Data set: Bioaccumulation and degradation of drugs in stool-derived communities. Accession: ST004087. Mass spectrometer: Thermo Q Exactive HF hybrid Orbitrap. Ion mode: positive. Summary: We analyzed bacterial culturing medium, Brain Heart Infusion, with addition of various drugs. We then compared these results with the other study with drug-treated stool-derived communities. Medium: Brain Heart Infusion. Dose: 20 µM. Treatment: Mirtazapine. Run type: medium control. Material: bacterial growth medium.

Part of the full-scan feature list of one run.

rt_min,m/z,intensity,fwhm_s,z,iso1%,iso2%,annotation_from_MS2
0.34,144.9821,2.1e8,1,1,4,45,
0.34,214.0896,1.2e8,1,1,11,4,
0.34,113.9639,2.9e7,2,1,2,-,
0.34,103.9559,1.6e7,1,-,-,-,
0.34,111.0919,1.0e7,1,1,8,-,
0.34,123.9645,6.0e6,1,-,-,-,
0.34,139.9633,6.0e6,2,1,4,-,
0.34,114.0915,5.4e6,1,1,4,-,
0.34,287.8889,3.1e7,2,1,7,9,
0.34,159.9692,2.3e7,2,1,3,5,
0.34,305.8994,1.3e7,2,-,-,-,
0.34,359.8188,4.5e6,2,-,-,-,
0.35,182.9852,1.3e8,7,1,5,14,
0.35,328.9155,2.4e7,3,1,11,14,
0.35,163.1329,1.1e7,13,1,8,-,
0.35,180.9898,8.9e6,7,1,5,11,
0.35,186.9810,7.1e6,6,1,5,13,
0.36,139.9879,6.0e6,6,-,-,-,
0.40,431.2091,7.3e6,2,1,20,-,
0.40,459.2405,7.1e6,2,1,28,8,
0.40,211.0866,4.8e6,2,1,13,-,C13H11N2O+
0.41,137.1074,1.7e7,2,-,-,-,C8H13N2+
0.41,199.1126,1.1e7,2,1,11,-,
0.41,362.2902,9.2e6,2,1,20,-,
0.41,390.3214,9.1e6,2,1,20,-,
0.41,327.2530,5.3e6,2,-,-,-,
0.42,432.2382,8.7e7,2,1,26,4,
0.42,415.2116,3.9e7,2,1,26,-,
0.42,460.2695,8.6e6,2,-,-,-,
0.42,123.0918,2.0e7,1,1,7,-,
0.42,138.9954,1.2e7,7,-,-,-,
0.42,102.1280,1.1e7,1,1,7,-,C6H16N+
0.43,211.1441,1.1e8,2,1,11,-,
0.43,109.0763,8.2e7,2,1,7,-,C6H9N2+
0.43,110.0203,3.4e7,2,-,-,-,
0.43,328.9155,2.4e7,2,1,10,12,
0.43,121.0683,2.3e7,2,1,6,4,C5H13OS+
0.43,287.8888,1.4e7,2,1,6,9,
0.43,352.0955,1.4e7,2,1,15,-,
0.43,296.1394,9.2e6,2,1,20,-,
0.43,167.1179,6.9e6,3,1,8,-,
0.43,84.0812,6.8e6,1,-,-,-,
0.43,154.9903,6.4e6,7,-,-,-,
0.43,111.0919,6.3e6,2,-,-,-,
0.43,180.1019,6.1e6,2,1,12,-,
0.43,305.8994,5.9e6,2,-,-,-,
0.44,245.1285,8.3e7,2,1,14,1,
0.44,197.1285,4.6e7,3,1,11,-,
0.44,105.0371,1.0e7,2,1,5,-,
0.44,60.0449,8.6e6,3,-,-,-,
0.44,345.0533,8.0e6,3,1,15,-,
0.44,265.0972,6.7e6,2,1,20,-,
0.44,144.0478,7.5e6,5,1,6,-,
0.44,284.1394,5.3e6,3,1,19,-,
0.45,229.1006,2.8e7,3,1,11,4,C10H17N2O2S+
0.45,152.0707,9.6e6,7,1,10,5,C8H10NO2+
0.45,156.1020,8.6e6,6,1,9,-,C8H14NO2+
0.45,329.0253,4.7e6,4,1,15,-,
0.45,153.1023,1.2e7,6,1,11,-,C8H13N2O+
0.46,110.0603,1.4e7,5,-,-,-,C6H8NO+
0.46,165.1023,1.1e7,3,1,9,-,C9H13N2O+
0.46,114.0916,4.7e6,6,1,7,-,
0.47,142.0863,1.1e7,7,1,8,-,
0.47,338.0798,6.3e6,6,1,15,-,
0.47,96.0447,4.6e6,1,-,-,-,
0.48,96.0447,6.3e6,5,-,-,-,
0.49,196.1697,1.8e7,118,-,-,-,C12H22NO+
0.49,141.9587,1.3e7,5,-,-,-,
0.51,241.1547,1.4e7,4,1,12,-,C12H21N2O3+
0.51,125.0711,5.6e6,8,1,7,-,C6H9N2O+
0.52,93.0372,2.3e7,2,1,3,4,
0.52,202.1439,7.7e6,2,1,11,-,C10H20NO3+
0.52,98.5124,6.3e6,5,-,-,-,
0.53,139.0867,3.5e7,5,1,8,-,C7H11N2O+
0.53,195.1129,1.4e7,4,1,10,-,C10H15N2O2+
0.53,100.0760,1.3e7,1,-,-,-,
0.53,110.0203,1.0e7,5,-,-,-,
0.53,227.1391,8.9e6,4,1,11,-,C11H19N2O3+
0.53,309.0871,5.4e6,2,1,15,-,
0.53,181.0972,5.1e6,4,1,10,-,C9H13N2O2+
0.53,162.0662,4.8e6,5,-,-,-,C8H8N3O+
0.54,79.0216,6.1e7,1,-,-,-,
0.54,86.0605,2.0e7,3,1,4,-,
0.54,430.2009,1.2e7,2,1,23,4,C19H32N3O6S+
0.54,114.0552,7.4e6,4,1,5,-,C5H8NO2+
0.55,100.0760,1.1e8,4,1,5,-,
0.55,219.9726,5.0e7,3,1,4,4,
0.55,261.1235,1.0e7,2,1,15,-,cyclo(tyrosyl-prolyl); C14H16N2O3 [M+H]+
0.55,361.0482,4.6e6,2,1,14,-,
0.56,178.9460,2.0e7,3,-,-,-,
0.57,126.4943,5.8e6,1,-,-,-,
0.57,287.1966,5.7e6,2,-,-,-,
0.57,135.4995,5.4e6,2,-,-,-,
0.58,178.0897,6.1e6,2,-,-,-,
0.58,79.0216,5.1e9,2,1,2,6,
0.58,110.0603,3.4e7,5,-,-,-,C6H8NO+
0.58,144.9879,2.7e7,4,-,-,-,
0.59,157.0352,7.8e8,2,-,-,-,C4H13O2S2+
0.59,256.9599,7.4e7,6,1,6,8,
0.59,80.0210,4.8e7,3,-,-,-,
0.59,63.9982,2.7e7,7,-,-,-,
0.59,254.9646,5.3e6,5,-,-,-,
0.60,79.0217,5.3e9,1,1,3,6,
0.60,159.0310,7.5e7,5,1,4,3,
0.60,61.0112,2.4e7,7,-,-,-,
0.60,101.0034,5.8e6,3,-,-,-,
0.61,158.0386,3.5e7,6,1,11,9,
0.61,158.0346,1.2e7,5,-,-,-,
0.62,79.0216,5.2e9,4,1,3,6,
0.62,80.0250,1.4e8,2,1,1,6,
0.62,120.0479,1.1e7,9,-,-,-,
0.63,123.0554,9.7e7,4,1,7,-,Nicotinamide; C6H6N2O [M+H]+
0.63,124.0758,4.9e6,5,-,-,-,
0.64,80.0250,1.2e8,3,-,-,-,
0.67,79.0216,3.4e9,5,-,-,-,
0.67,110.0603,3.5e7,4,1,8,-,C6H8NO+
0.67,273.9500,4.6e6,5,-,-,-,
0.68,261.1234,2.2e7,4,1,16,-,cyclo(tyrosyl-prolyl); C14H16N2O3 [M+H]+
0.69,199.1077,8.8e6,4,1,9,-,
0.69,218.1387,6.5e6,4,-,-,-,C10H20NO4+
0.69,126.0551,1.0e7,4,-,-,-,C6H8NO2+
0.69,169.0972,8.0e6,5,-,-,-,C8H13N2O2+
0.69,182.1288,7.1e6,8,1,10,-,C9H16N3O+
0.69,183.1128,6.6e6,7,1,10,-,C9H15N2O2+
0.69,167.0815,5.7e6,4,-,-,-,C8H11N2O2+
0.69,227.1390,5.0e6,6,-,-,-,C11H19N2O3+
0.70,102.1280,7.3e6,7,-,-,-,C6H16N+
0.70,79.0264,5.5e6,5,-,-,-,
0.70,236.9626,4.9e6,5,-,-,-,
0.70,154.0863,4.9e6,8,-,-,-,
0.71,80.0211,1.3e7,3,-,-,-,
0.72,79.0346,8.9e6,2,-,-,-,
0.72,173.1285,4.5e6,6,-,-,-,N-(4-acetamidobutyl)acetamide; C8H16N2O2 [M+H]+
0.72,86.0604,3.6e7,2,1,4,-,
0.72,146.0812,2.8e7,2,1,7,-,C6H12NO3+
0.72,80.0251,2.6e7,2,-,-,-,
0.72,155.0815,8.1e6,4,1,8,-,
0.72,102.1280,7.4e6,2,-,-,-,C6H16N+
0.72,79.0092,5.5e6,3,-,-,-,
0.74,79.0349,5.9e6,2,-,-,-,
0.75,193.1700,9.4e6,6,1,13,-,C12H21N2+
0.78,98.0604,6.5e6,4,1,6,-,
0.78,205.1700,4.6e6,5,1,15,-,C13H21N2+
0.79,182.9852,2.7e7,17,-,-,-,
0.79,179.1543,1.6e7,6,1,12,-,
0.79,314.2074,1.5e7,5,1,14,2,
0.79,140.0707,1.1e7,7,-,-,-,C7H10NO2+
0.79,141.9586,7.2e6,16,-,-,-,
0.80,79.0216,3.3e8,5,1,0,-,
0.81,213.1386,8.1e6,6,1,15,14,C14H17N2+
0.81,110.0203,4.5e6,20,-,-,-,
0.81,80.0250,7.0e6,7,-,-,-,
0.81,185.0969,4.6e6,5,1,9,-,
0.83,165.1387,2.6e7,5,1,11,-,C10H17N2+
0.83,191.1543,9.6e6,5,1,16,-,C12H19N2+
0.83,293.1132,7.9e6,4,-,-,-,
0.85,199.1230,1.3e7,5,1,12,-,C13H15N2+
0.85,102.1280,1.1e7,17,1,7,-,C6H16N+
0.85,250.1163,9.5e6,4,1,8,-,
0.85,157.0972,7.3e6,5,1,7,-,
0.85,185.0921,7.1e6,5,1,10,-,
0.87,79.0217,1.9e8,2,-,-,-,
0.87,298.0969,9.9e7,6,1,13,4,5'-methylthioadenosine; C11H15N5O3S [M+H]+
0.87,136.0618,5.0e6,6,1,6,-,C5H6N5+
0.88,151.1230,3.8e7,4,1,9,-,C9H15N2+
0.88,211.1078,1.2e7,6,1,11,-,C10H15N2O3+
0.88,213.1234,6.6e6,9,1,11,-,C10H17N2O3+
0.89,228.1343,6.3e7,6,1,10,1,C10H18N3O3+
0.89,79.0217,1.5e8,2,-,-,-,
0.91,262.1187,6.0e6,6,-,-,-,C13H16N3O3+
0.91,243.1341,9.2e6,5,-,-,-,C11H19N2O4+
0.92,185.1074,9.6e6,6,1,14,-,C12H13N2+
0.94,61.0402,5.2e6,3,-,-,-,
0.94,88.1125,5.0e6,25,-,-,-,
0.96,186.0761,6.6e6,6,-,-,-,C8H12NO4+
0.96,183.0916,5.3e6,4,-,-,-,
0.97,220.1180,6.5e7,4,1,9,1,C9H18NO5+
0.98,124.0871,7.2e6,19,-,-,-,C6H10N3+
0.98,81.0174,5.4e6,2,-,-,-,
0.99,79.0217,1.0e8,8,-,-,-,
0.99,242.1499,7.5e7,9,1,8,2,
0.99,199.1078,3.5e7,7,1,10,1,C9H15N2O3+
0.99,225.1234,1.5e7,9,1,12,-,C11H17N2O3+
0.99,264.1320,1.3e7,9,1,13,-,
1.01,132.1020,1.7e7,4,-,-,-,C6H14NO2+
1.02,185.0921,1.2e7,7,1,9,-,C8H13N2O3+
1.02,411.2603,2.4e7,7,1,21,3,C20H35N4O5+
1.02,175.1078,1.2e7,5,1,8,-,
1.02,86.0968,5.2e6,5,1,10,-,
1.02,255.0062,4.7e6,6,1,8,15,
1.03,427.2552,7.6e6,10,1,24,-,C20H35N4O6+
1.03,276.1343,7.4e6,8,-,-,-,C14H18N3O3+
1.04,330.2024,1.2e7,11,1,19,2,C15H28N3O5+
1.05,124.0395,2.9e7,4,1,6,-,C6H6NO2+
1.05,214.1186,1.5e7,5,1,9,-,C9H16N3O3+
1.06,133.5863,2.3e7,2,1,2,-,
1.08,266.1651,1.3e9,10,1,18,2,Mirtazapine; C17H19N3 [M+H]+
1.08,195.0917,8.7e6,10,1,14,-,
1.08,140.0819,6.7e6,7,-,-,-,C6H10N3O+
1.08,246.0908,5.4e6,7,-,-,-,C9H16N3O3S+
1.08,227.1026,3.9e7,4,1,12,-,C10H15N2O4+
1.08,66.5415,9.6e6,3,-,-,-,
1.08,134.0879,4.5e6,4,-,-,-,
1.09,66.5405,1.1e7,4,-,-,-,
1.10,150.0774,5.7e6,7,-,-,-,
1.10,209.0921,7.6e6,7,1,14,-,C10H13N2O3+
1.12,79.0217,7.9e7,6,-,-,-,
1.12,178.1339,9.6e6,7,1,11,-,C10H16N3+
1.12,195.1492,5.2e6,9,1,14,-,
1.13,195.0765,2.2e7,6,1,9,-,C9H11N2O3+
1.13,170.0812,1.7e7,8,1,10,-,pyridoxine; C8H11NO3 [M+H]+
1.13,226.1186,1.3e7,8,1,12,-,C10H16N3O3+
1.13,229.1183,5.1e6,6,1,15,-,
1.14,212.1030,6.0e7,6,1,9,-,C9H14N3O3+
1.14,184.1081,6.9e6,9,1,11,-,C8H14N3O2+
1.18,66.5414,9.8e6,7,-,-,-,
1.18,66.5417,6.8e6,5,-,-,-,
1.20,245.0955,4.7e7,8,1,10,4,
1.20,137.1074,4.0e7,8,1,8,-,C8H13N2+
1.20,149.1074,8.9e6,7,1,12,-,C9H13N2+
1.20,181.0971,6.0e6,8,-,-,-,C9H13N2O2+
1.20,282.1198,4.8e6,9,1,12,-,
1.22,298.1163,4.9e6,9,-,-,-,C14H17N3NaO3+
1.22,301.1296,4.9e6,9,1,18,-,
1.23,88.1125,6.6e6,13,1,6,-,
1.24,276.1344,4.3e7,8,1,16,1,C14H18N3O3+
1.24,228.1344,8.2e6,8,-,-,-,C10H18N3O3+
1.24,259.1079,5.4e6,7,-,-,-,
1.25,132.1020,6.9e6,52,-,-,-,C6H14NO2+
1.25,86.0605,5.2e6,2,-,-,-,
1.28,124.0871,9.9e6,22,-,-,-,C6H10N3+
1.29,86.0605,1.1e7,5,1,5,-,
1.29,147.0765,9.8e6,4,1,6,-,
1.29,79.0217,5.3e7,2,-,-,-,
1.30,206.1024,1.6e7,7,1,9,-,C8H16NO5+
1.33,183.1129,7.6e6,12,-,-,-,
1.33,102.1280,7.0e6,16,-,-,-,C6H16N+
1.33,342.2025,4.5e6,13,1,20,-,C16H28N3O5+
1.35,79.0217,5.0e7,5,-,-,-,
1.35,123.0918,2.9e7,5,1,7,-,C7H11N2+
1.35,167.1180,5.4e6,9,1,10,-,C9H15N2O+
1.39,135.0918,7.7e6,7,1,10,-,
1.40,227.1026,2.6e7,5,1,10,1,
1.41,79.0217,4.3e7,3,-,-,-,
1.41,427.2553,6.5e6,9,1,23,4,C20H35N4O6+
1.41,234.0850,5.6e6,8,1,10,-,
1.43,158.0812,2.8e7,3,-,-,-,C7H12NO3+
1.43,109.0763,1.3e7,3,-,-,-,C6H9N2+
1.43,124.0871,1.0e7,4,-,-,-,C6H10N3+
1.44,212.1030,7.1e7,8,1,10,-,C9H14N3O3+
1.44,198.1853,7.8e6,101,-,-,-,C12H24NO+
1.44,195.0765,4.9e6,8,1,11,-,C9H11N2O3+
1.46,158.0812,3.2e7,3,1,8,-,C7H12NO3+
1.53,88.1125,1.3e7,7,-,-,-,C5H14N+
1.53,124.0871,1.2e7,7,1,6,-,C6H10N3+
1.54,184.0639,3.3e7,7,1,5,4,C5H14NO4S+
1.54,245.0956,3.2e7,8,1,11,4,C10H17N2O3S+
1.56,105.0702,1.3e7,2,-,-,-,
1.57,88.1125,1.5e7,3,1,5,-,C5H14N+
1.57,226.1187,1.3e7,7,1,11,-,C10H16N3O3+
1.57,122.0966,1.2e7,3,-,-,-,C8H12N+
1.59,319.1184,5.5e6,4,1,9,5,
1.60,105.0702,2.0e7,2,-,-,-,
1.60,109.0763,1.9e7,11,1,7,-,C6H9N2+
1.61,328.1868,8.9e6,6,1,16,2,C15H26N3O5+
1.64,136.0618,3.9e8,5,1,0,-,C5H6N5+
1.64,137.0651,2.2e7,5,1,2,-,
1.64,137.0589,7.0e6,5,-,-,-,
1.64,243.1340,5.4e7,5,1,11,1,
1.64,378.1885,1.2e7,4,1,15,2,
1.64,485.2608,9.3e6,3,1,21,5,
1.65,105.0702,3.0e7,3,1,9,3,
1.65,122.0966,2.5e7,6,1,9,-,
1.65,194.1652,8.9e6,6,1,9,-,C11H20N3+
1.65,153.1023,7.2e6,7,1,10,-,C8H13N2O+
1.66,219.0798,1.4e7,5,1,8,5,C8H15N2O3S+
1.68,272.1002,1.2e7,3,1,11,-,
1.68,186.0873,5.5e6,4,1,6,-,C7H12N3O3+
1.69,273.0843,4.7e6,3,1,7,-,C10H9N8O2+
1.70,137.0458,2.0e8,4,1,6,-,
1.70,164.0819,3.3e7,4,1,10,-,C8H10N3O+
1.70,102.1280,1.5e7,9,1,6,-,C6H16N+
1.70,206.1024,1.2e7,6,1,9,-,C8H16NO5+
1.70,74.0969,5.1e6,13,-,-,-,
1.71,404.1426,3.1e7,3,1,15,2,
1.72,268.1040,5.2e8,5,1,11,1,
1.72,250.1047,1.0e7,2,1,8,-,
1.72,183.0764,6.2e6,5,1,9,-,
1.72,67.0252,5.7e6,5,-,-,-,
1.72,114.0663,8.5e8,2,-,-,-,C4H8N3O+
1.72,200.1030,1.0e7,5,1,8,-,C8H14N3O3+
1.72,269.1013,5.3e6,5,-,-,-,
1.73,95.0607,1.2e7,2,-,-,-,
1.74,381.1630,5.0e6,4,-,-,-,
1.74,223.1441,4.8e6,4,1,16,-,C12H19N2O2+
1.76,114.0663,1.3e9,2,1,4,-,C4H8N3O+
1.76,227.1251,2.8e8,4,1,9,-,C8H15N6O2+
1.76,95.0607,1.6e7,2,1,4,-,
1.76,86.0968,8.5e6,2,1,9,-,C5H12N+
1.76,60.0449,6.5e6,17,-,-,-,
1.76,228.1221,5.8e6,4,-,-,-,
1.76,129.1024,1.5e7,4,1,7,-,C6H13N2O+
1.76,115.0634,1.4e7,4,-,-,-,
1.76,172.1193,7.0e6,4,-,-,-,C6H14N5O+
1.76,99.0920,5.7e6,4,-,-,-,C5H11N2+
1.77,117.0853,7.9e6,4,1,6,-,
1.77,215.0931,4.6e6,46,-,-,-,
1.78,102.1280,1.6e7,6,-,-,-,C6H16N+
1.78,86.0968,1.0e7,2,1,8,-,C5H12N+
1.78,84.0812,1.1e7,3,1,6,-,C5H10N+
1.79,167.0928,9.4e6,4,-,-,-,C7H11N4O+
1.79,104.0869,4.7e6,2,-,-,-,
1.80,214.0897,4.3e7,48,-,-,-,
1.81,113.1637,1.5e7,4,1,6,-,
1.82,104.1072,2.5e9,4,1,0,-,C5H14NO [M]+
1.82,105.1106,1.4e8,4,1,2,-,
1.83,167.1179,4.9e6,5,1,13,-,
1.85,104.0883,1.0e7,3,-,-,-,
1.85,139.0866,6.0e6,7,-,-,-,C7H11N2O+
1.86,79.0217,2.5e7,5,-,-,-,
1.86,409.2446,5.7e6,3,1,23,-,C20H33N4O5+
1.86,140.0819,9.7e6,3,1,7,-,
1.86,156.0768,4.6e6,3,1,9,-,C6H10N3O2+
1.87,211.1190,7.6e6,3,1,9,-,C9H15N4O2+
1.88,88.1125,9.6e6,5,1,5,-,
1.88,194.1652,2.0e7,4,1,11,-,C11H20N3+
1.88,153.1022,4.7e6,11,1,9,-,C8H13N2O+
1.89,602.2644,6.0e6,7,1,33,7,C29H40N5O7S+
1.90,166.0724,1.4e7,2,1,7,-,
1.90,154.0724,1.5e7,3,1,5,-,C5H7N5O [M+H]+
1.90,358.2701,8.4e6,3,1,20,3,
1.90,340.1868,5.6e6,6,1,19,-,
1.90,88.0761,5.5e6,3,1,5,-,
1.91,124.0871,1.3e7,15,-,-,-,C6H10N3+
1.91,277.1184,1.2e7,3,1,15,-,
1.91,292.1292,1.2e7,3,1,14,2,C14H18N3O4+
1.91,314.1710,7.9e6,4,1,16,-,C14H24N3O5+
1.91,156.1132,6.3e6,3,1,8,-,C7H14N3O+
1.92,273.1598,5.0e6,3,1,17,-,C16H21N2O2+
1.92,85.1326,4.4e7,2,1,2,-,
1.92,279.1704,1.8e7,3,1,16,1,
1.94,229.1183,7.7e7,4,1,11,1,C10H17N2O4+
1.94,457.2295,1.6e7,3,1,20,4,C20H33N4O8+
1.94,121.0650,8.8e6,3,1,9,-,C8H9O+
1.94,174.1125,8.2e6,3,1,8,-,C8H16NO3+
1.95,316.1293,2.0e7,3,-,-,-,
1.96,79.0217,2.2e7,3,-,-,-,
1.96,376.2232,1.6e7,6,1,21,-,
1.97,194.1653,1.4e7,3,1,10,-,C11H20N3+
1.97,255.1704,1.3e7,3,1,13,-,C13H23N2O3+
1.97,183.1129,1.2e7,2,1,8,-,
1.97,209.1286,9.3e6,3,1,12,-,C11H17N2O2+
1.97,126.0663,5.4e6,2,1,5,-,
1.98,74.0718,3.3e7,2,1,2,-,
1.99,251.1503,2.7e8,2,1,12,1,
1.99,130.0976,2.6e8,2,1,0,-,C5H12N3O+
1.99,112.0872,2.7e7,2,1,6,-,
1.99,70.0656,2.6e7,2,1,3,-,
1.99,131.1009,1.4e7,2,-,-,-,
1.99,344.2545,1.3e7,5,1,18,2,
1.99,289.1547,8.2e6,2,1,19,-,
1.99,211.1442,8.0e6,4,1,13,-,
2.00,127.1231,1.8e7,3,1,7,-,C7H15N2+
2.00,84.0812,7.2e6,4,1,6,-,C5H10N+
2.01,496.2768,3.7e7,3,1,27,4,C23H38N5O7+
2.01,237.1234,6.0e6,3,1,13,3,C12H17N2O3+
2.02,308.1717,1.9e7,2,1,13,2,
2.02,74.0605,8.2e6,1,-,-,-,
2.02,139.0866,4.7e6,3,1,8,-,C7H11N2O+
2.03,112.0508,4.8e7,3,1,4,-,
2.03,180.1495,7.0e6,3,1,13,-,C10H18N3+
2.03,356.2292,5.3e6,2,1,18,-,
2.04,245.1860,1.6e8,3,1,13,1,C12H25N2O3+
2.04,473.2762,2.8e7,3,1,26,4,C25H37N4O5+
2.04,342.2388,1.0e7,7,1,19,-,diprotin A; C17H31N3O4 [M+H]+
2.04,197.1285,4.7e6,3,1,11,-,C10H17N2O2+
2.04,74.0605,3.1e7,2,1,4,-,
2.06,285.1347,2.2e7,2,1,16,-,
2.06,79.0217,2.0e7,5,-,-,-,
2.06,889.4820,1.1e7,5,1,53,16,
2.06,265.1547,7.3e6,3,1,16,-,
2.06,318.2176,5.8e6,3,1,20,-,
2.06,317.1344,8.1e6,7,-,-,-,C13H21N2O7+
2.06,237.1346,8.0e6,2,1,11,-,C11H17N4O2+
2.07,194.0925,4.6e6,2,1,8,-,C9H12N3O2+
2.09,269.1067,1.6e7,2,1,11,4,C11H17N4O2S+
2.09,308.1718,1.4e7,2,1,13,-,
2.09,242.1135,5.9e6,2,1,11,-,C10H16N3O4+
2.09,636.3392,4.7e6,4,1,42,10,C34H46N5O7+
2.09,279.1704,2.4e7,3,1,16,-,
2.09,330.2388,7.8e6,4,1,17,-,
2.10,318.1813,4.7e6,3,1,19,-,
2.11,261.0904,1.4e7,3,1,10,5,C10H17N2O4S+
2.11,427.2916,2.8e7,2,1,23,4,C21H39N4O5+
2.11,505.3022,1.2e7,2,1,28,5,
2.11,263.1424,8.0e6,2,1,10,-,C11H23N2O3S+
2.11,241.1547,5.5e6,2,1,14,-,C12H21N2O3+
2.11,230.1135,4.9e6,3,-,-,-,
2.11,132.1132,4.8e6,2,-,-,-,
2.12,235.1188,1.5e9,2,1,12,1,
